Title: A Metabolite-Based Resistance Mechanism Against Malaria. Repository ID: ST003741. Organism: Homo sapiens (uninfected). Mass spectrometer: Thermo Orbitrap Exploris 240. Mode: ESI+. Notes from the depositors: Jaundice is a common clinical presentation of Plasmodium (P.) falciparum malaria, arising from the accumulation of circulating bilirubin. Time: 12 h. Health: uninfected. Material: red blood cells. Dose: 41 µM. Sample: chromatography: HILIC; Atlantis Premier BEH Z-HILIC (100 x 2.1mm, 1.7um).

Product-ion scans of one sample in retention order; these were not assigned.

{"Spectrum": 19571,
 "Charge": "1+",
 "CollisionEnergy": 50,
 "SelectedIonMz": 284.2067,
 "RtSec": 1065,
 "mzs": [59.7128, 76.9555, 163.9787],
 "intensities": [953, 999, 874]}

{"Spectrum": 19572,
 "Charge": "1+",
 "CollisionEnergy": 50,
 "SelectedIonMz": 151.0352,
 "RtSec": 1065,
 "mzs": [45.0336, 68.9822, 80.9360, 128.0197],
 "intensities": [999, 406, 304, 330]}

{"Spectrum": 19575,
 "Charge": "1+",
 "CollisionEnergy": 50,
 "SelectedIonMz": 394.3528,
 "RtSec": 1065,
 "mzs": [168.0505, 191.0603, 246.8009, 278.8275, 291.7382, 309.8050],
 "intensities": [859, 883, 904, 802, 918, 999]}

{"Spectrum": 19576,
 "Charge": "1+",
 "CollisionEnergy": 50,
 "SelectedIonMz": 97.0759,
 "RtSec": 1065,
 "mzs": [49.3088, 50.8611, 51.8779, 53.9386, 59.2708, 97.0760],
 "intensities": [132, 115, 115, 112, 119, 999]}

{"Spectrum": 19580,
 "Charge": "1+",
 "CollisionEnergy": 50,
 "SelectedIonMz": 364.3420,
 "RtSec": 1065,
 "mzs": [86.7219, 88.2734, 109.7095, 111.9745, 121.6572, 148.7430, 196.3506],
 "intensities": [999, 822, 875, 913, 985, 979, 949]}

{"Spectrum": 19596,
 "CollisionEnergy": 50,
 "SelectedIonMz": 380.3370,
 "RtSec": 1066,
 "mzs": [78.2733, 80.1964, 109.4330, 204.1446, 324.1780, 349.0848],
 "intensities": [999, 934, 900, 855, 990, 819]}

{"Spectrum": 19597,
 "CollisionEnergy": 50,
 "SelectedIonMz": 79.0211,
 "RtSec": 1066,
 "mzs": [52.0141, 79.0214],
 "intensities": [170, 999]}

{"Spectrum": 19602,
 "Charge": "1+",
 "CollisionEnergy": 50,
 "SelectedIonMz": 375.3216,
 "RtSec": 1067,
 "mzs": [57.1794, 78.2303, 85.3891, 112.0087, 299.2424],
 "intensities": [751, 755, 836, 695, 999]}

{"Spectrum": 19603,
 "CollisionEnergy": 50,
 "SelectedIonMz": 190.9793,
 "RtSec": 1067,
 "mzs": [54.0907, 56.2626, 69.4679, 105.9627, 134.7655, 161.8304],
 "intensities": [415, 430, 520, 999, 419, 439]}

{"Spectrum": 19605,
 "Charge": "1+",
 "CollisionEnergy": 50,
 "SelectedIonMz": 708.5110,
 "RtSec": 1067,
 "mzs": [185.9403, 327.0789, 383.1399, 391.4616, 438.0657, 439.2044, 495.2634, 551.3273, 607.4000, 705.6050],
 "intensities": [176, 999, 634, 163, 152, 682, 917, 868, 224, 188]}

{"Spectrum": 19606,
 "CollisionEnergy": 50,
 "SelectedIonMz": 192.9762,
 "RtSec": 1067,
 "mzs": [50.2685, 63.3839, 69.2490, 112.8632, 124.8227, 135.5103, 141.1206, 165.7265, 177.7808],
 "intensities": [931, 933, 894, 887, 873, 984, 999, 932, 893]}

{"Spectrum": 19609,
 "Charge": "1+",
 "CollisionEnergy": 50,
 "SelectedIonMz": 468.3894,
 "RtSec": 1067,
 "mzs": [104.5016, 185.8710, 187.7288, 369.3491],
 "intensities": [984, 999, 962, 940]}

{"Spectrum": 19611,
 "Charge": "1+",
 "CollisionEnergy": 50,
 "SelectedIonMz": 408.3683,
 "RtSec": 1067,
 "mzs": [57.4303, 289.4608, 306.0562, 348.0980, 382.5908],
 "intensities": [749, 742, 798, 880, 999]}

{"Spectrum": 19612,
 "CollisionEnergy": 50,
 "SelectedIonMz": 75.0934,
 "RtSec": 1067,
 "mzs": [46.0650, 47.0682, 48.0341],
 "intensities": [775, 999, 596]}

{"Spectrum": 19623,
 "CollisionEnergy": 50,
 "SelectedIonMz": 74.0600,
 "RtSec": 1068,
 "mzs": [46.0651, 74.0603],
 "intensities": [999, 60]}

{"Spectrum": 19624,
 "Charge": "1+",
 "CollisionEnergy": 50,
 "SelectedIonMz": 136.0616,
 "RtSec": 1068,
 "mzs": [55.7199, 136.0618],
 "intensities": [79, 999]}

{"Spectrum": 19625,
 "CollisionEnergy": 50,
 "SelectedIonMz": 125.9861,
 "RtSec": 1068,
 "mzs": [64.6394, 81.0340, 108.0445, 122.4062],
 "intensities": [385, 429, 999, 399]}

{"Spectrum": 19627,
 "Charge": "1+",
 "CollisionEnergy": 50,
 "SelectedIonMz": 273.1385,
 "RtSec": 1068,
 "mzs": [68.0391, 118.9743, 135.0368, 180.0806, 273.1412],
 "intensities": [576, 531, 557, 614, 999]}

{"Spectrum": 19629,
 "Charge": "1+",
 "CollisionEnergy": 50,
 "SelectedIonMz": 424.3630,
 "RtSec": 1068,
 "mzs": [91.9549, 94.5560, 101.6372, 145.2764, 208.3290, 224.4297, 331.3008],
 "intensities": [999, 801, 798, 815, 849, 898, 904]}

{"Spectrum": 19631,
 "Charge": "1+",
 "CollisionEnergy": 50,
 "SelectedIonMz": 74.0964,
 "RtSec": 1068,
 "mzs": [46.0651, 74.0964],
 "intensities": [105, 999]}

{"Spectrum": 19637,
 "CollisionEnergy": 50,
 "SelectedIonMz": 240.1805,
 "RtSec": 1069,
 "mzs": [57.4513, 105.6680, 131.9794, 153.5751, 156.6246, 200.4869],
 "intensities": [894, 828, 999, 954, 933, 859]}

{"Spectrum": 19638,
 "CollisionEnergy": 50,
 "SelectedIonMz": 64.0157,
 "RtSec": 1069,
 "mzs": [43.4989, 45.3781, 47.7706, 49.0621, 49.3533, 49.6667],
 "intensities": [996, 950, 964, 927, 919, 999]}

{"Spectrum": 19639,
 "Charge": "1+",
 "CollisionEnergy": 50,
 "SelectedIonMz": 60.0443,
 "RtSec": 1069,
 "mzs": [42.0337, 43.0178, 60.0443],
 "intensities": [15, 339, 999]}

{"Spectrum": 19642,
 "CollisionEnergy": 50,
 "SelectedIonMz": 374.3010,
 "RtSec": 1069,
 "mzs": [56.1955, 63.2354, 76.0283, 77.9529, 92.5587, 126.9811, 164.2819],
 "intensities": [910, 814, 741, 778, 999, 909, 695]}

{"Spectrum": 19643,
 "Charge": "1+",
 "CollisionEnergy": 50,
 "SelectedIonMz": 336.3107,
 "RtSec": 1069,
 "mzs": [94.0191, 118.4432],
 "intensities": [999, 878]}

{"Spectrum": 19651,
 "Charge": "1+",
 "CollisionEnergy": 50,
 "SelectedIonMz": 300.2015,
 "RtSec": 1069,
 "mzs": [89.0593, 101.3190, 114.5410, 159.2584, 169.5112, 217.4260],
 "intensities": [999, 941, 912, 935, 869, 840]}

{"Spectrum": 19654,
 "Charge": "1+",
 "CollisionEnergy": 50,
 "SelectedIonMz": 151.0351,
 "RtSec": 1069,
 "mzs": [45.0334, 65.0039, 86.9923, 151.0359],
 "intensities": [999, 221, 182, 202]}

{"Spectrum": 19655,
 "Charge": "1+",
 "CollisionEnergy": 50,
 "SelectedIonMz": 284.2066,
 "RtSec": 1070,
 "mzs": [53.9217, 62.9345, 67.1272, 95.2686, 99.1370],
 "intensities": [730, 669, 999, 647, 687]}

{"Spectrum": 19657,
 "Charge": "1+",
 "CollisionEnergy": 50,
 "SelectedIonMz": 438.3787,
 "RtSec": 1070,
 "mzs": [89.0598, 94.8249, 112.1453, 128.4274, 131.3808, 175.6305, 184.1988, 259.5882],
 "intensities": [852, 999, 803, 695, 774, 772, 815, 875]}

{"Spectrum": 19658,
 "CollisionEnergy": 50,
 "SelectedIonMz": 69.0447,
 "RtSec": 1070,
 "mzs": [41.6258, 42.0158, 45.0242, 45.6134, 52.6142, 69.0446],
 "intensities": [115, 138, 133, 131, 141, 999]}

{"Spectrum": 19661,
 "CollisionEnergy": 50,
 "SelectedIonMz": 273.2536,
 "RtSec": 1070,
 "mzs": [62.9532, 91.0427, 225.8111],
 "intensities": [848, 999, 940]}

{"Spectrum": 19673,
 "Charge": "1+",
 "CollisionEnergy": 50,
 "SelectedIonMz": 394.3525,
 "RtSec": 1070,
 "mzs": [95.7657, 145.1257, 389.5997],
 "intensities": [791, 999, 910]}

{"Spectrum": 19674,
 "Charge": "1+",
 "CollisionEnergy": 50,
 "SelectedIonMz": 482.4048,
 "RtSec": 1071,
 "mzs": [65.5761, 115.7986],
 "intensities": [999, 977]}

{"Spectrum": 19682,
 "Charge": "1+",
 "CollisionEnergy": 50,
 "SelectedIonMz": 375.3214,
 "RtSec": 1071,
 "mzs": [71.4983, 82.5632, 86.2903, 204.7232],
 "intensities": [999, 985, 879, 834]}

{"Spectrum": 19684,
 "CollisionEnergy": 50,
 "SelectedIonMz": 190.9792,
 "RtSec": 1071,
 "mzs": [105.9629, 106.3487, 107.1340, 165.5551],
 "intensities": [999, 357, 319, 334]}

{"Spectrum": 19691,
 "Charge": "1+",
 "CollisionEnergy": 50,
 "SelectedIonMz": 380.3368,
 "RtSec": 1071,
 "mzs": [64.8706, 155.1086],
 "intensities": [999, 829]}

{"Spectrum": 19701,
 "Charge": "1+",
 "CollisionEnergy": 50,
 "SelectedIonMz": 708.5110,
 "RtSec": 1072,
 "mzs": [327.0782, 383.1425, 416.7175, 439.2032, 495.2669, 551.3292, 607.3909],
 "intensities": [934, 666, 165, 463, 994, 999, 258]}

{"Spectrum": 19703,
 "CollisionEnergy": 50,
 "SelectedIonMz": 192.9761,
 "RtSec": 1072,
 "mzs": [48.2169, 73.6020, 135.8174, 146.0143],
 "intensities": [888, 836, 925, 999]}

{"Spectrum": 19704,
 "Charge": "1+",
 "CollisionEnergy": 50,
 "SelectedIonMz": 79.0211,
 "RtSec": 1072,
 "mzs": [64.3670, 79.0212],
 "intensities": [201, 999]}

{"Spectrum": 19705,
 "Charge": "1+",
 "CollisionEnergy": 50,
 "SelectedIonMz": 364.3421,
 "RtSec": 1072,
 "mzs": [57.9823, 202.0456, 202.6575, 256.7209],
 "intensities": [904, 858, 999, 979]}

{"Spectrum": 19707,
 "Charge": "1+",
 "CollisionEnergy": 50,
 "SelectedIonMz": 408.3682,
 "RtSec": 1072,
 "mzs": [51.9237, 129.9806, 242.9208, 305.2542],
 "intensities": [969, 928, 977, 999]}

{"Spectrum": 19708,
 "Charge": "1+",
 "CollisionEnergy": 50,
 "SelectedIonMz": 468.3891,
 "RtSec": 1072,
 "mzs": [89.0598, 223.1947, 273.9247, 451.3255],
 "intensities": [999, 844, 728, 889]}

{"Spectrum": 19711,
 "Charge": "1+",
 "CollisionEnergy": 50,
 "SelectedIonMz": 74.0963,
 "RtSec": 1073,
 "mzs": [46.0650, 74.0964],
 "intensities": [106, 999]}

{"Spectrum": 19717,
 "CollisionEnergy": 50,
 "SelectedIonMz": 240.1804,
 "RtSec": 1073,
 "mzs": [63.6832, 74.2743, 98.3271],
 "intensities": [773, 828, 999]}

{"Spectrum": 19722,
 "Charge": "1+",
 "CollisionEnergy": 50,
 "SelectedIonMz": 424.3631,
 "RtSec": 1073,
 "mzs": [58.9718, 89.0597, 101.1456, 170.0451, 209.5539, 251.4281],
 "intensities": [864, 999, 883, 824, 924, 926]}

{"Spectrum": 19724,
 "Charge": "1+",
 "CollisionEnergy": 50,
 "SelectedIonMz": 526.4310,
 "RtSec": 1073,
 "mzs": [89.8926, 120.4245, 301.3922, 356.3022],
 "intensities": [886, 999, 777, 906]}

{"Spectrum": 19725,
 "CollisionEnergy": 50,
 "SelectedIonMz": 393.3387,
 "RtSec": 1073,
 "mzs": [96.8652, 113.0205, 116.9125, 263.9430, 301.8196, 322.2535],
 "intensities": [242, 218, 230, 243, 217, 999]}

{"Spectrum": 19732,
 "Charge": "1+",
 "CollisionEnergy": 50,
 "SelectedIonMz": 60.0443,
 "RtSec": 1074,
 "mzs": [42.0338, 43.0178, 60.0443],
 "intensities": [23, 378, 999]}

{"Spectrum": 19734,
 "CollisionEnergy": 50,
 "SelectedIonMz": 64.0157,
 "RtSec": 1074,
 "mzs": [57.0121],
 "intensities": [999]}

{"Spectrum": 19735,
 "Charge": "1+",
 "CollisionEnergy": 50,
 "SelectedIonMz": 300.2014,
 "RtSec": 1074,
 "mzs": [60.0929, 94.3429, 119.2784, 197.9733],
 "intensities": [894, 938, 999, 873]}

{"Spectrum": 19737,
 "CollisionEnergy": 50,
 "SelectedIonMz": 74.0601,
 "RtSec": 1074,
 "mzs": [46.0651, 74.0600],
 "intensities": [999, 63]}

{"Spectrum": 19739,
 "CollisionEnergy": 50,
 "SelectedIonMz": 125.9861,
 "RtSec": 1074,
 "mzs": [48.0526, 50.7151, 92.1945, 108.0443],
 "intensities": [460, 446, 550, 999]}

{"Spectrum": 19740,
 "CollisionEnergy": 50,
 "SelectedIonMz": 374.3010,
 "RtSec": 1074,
 "mzs": [59.2390, 61.2713, 70.0043, 112.4055, 113.6968, 196.0084, 199.3977, 209.0614],
 "intensities": [823, 859, 724, 779, 999, 800, 828, 778]}

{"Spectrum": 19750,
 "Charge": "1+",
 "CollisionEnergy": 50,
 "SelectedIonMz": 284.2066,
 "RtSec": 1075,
 "mzs": [52.4364, 61.9307, 87.7538, 101.1505, 122.6062],
 "intensities": [938, 999, 736, 734, 810]}

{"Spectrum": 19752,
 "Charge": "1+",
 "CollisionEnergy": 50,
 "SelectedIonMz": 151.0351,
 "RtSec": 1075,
 "mzs": [45.0336, 55.5823, 62.9254, 63.5115, 68.9823, 83.6680],
 "intensities": [999, 324, 428, 366, 390, 362]}

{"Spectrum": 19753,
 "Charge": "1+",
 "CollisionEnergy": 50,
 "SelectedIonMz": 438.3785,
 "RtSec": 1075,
 "mzs": [68.9651, 110.8977, 166.8976, 305.8039],
 "intensities": [861, 999, 806, 911]}

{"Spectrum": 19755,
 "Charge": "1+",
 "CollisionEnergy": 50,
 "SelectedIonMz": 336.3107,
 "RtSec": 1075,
 "mzs": [81.0983, 177.5049, 207.5841, 292.4571],
 "intensities": [868, 870, 999, 929]}

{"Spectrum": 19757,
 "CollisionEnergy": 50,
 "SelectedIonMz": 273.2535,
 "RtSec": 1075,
 "mzs": [55.3572, 74.1244, 180.0811, 258.7661],
 "intensities": [509, 541, 999, 485]}

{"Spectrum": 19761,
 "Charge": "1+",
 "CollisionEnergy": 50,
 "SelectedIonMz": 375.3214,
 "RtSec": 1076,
 "mzs": [75.0025, 108.0096, 158.8209, 338.0655],
 "intensities": [835, 923, 928, 999]}

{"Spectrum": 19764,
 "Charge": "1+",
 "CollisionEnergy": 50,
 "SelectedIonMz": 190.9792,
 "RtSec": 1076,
 "mzs": [75.8968, 95.6106, 100.8260, 105.9634],
 "intensities": [634, 745, 752, 999]}
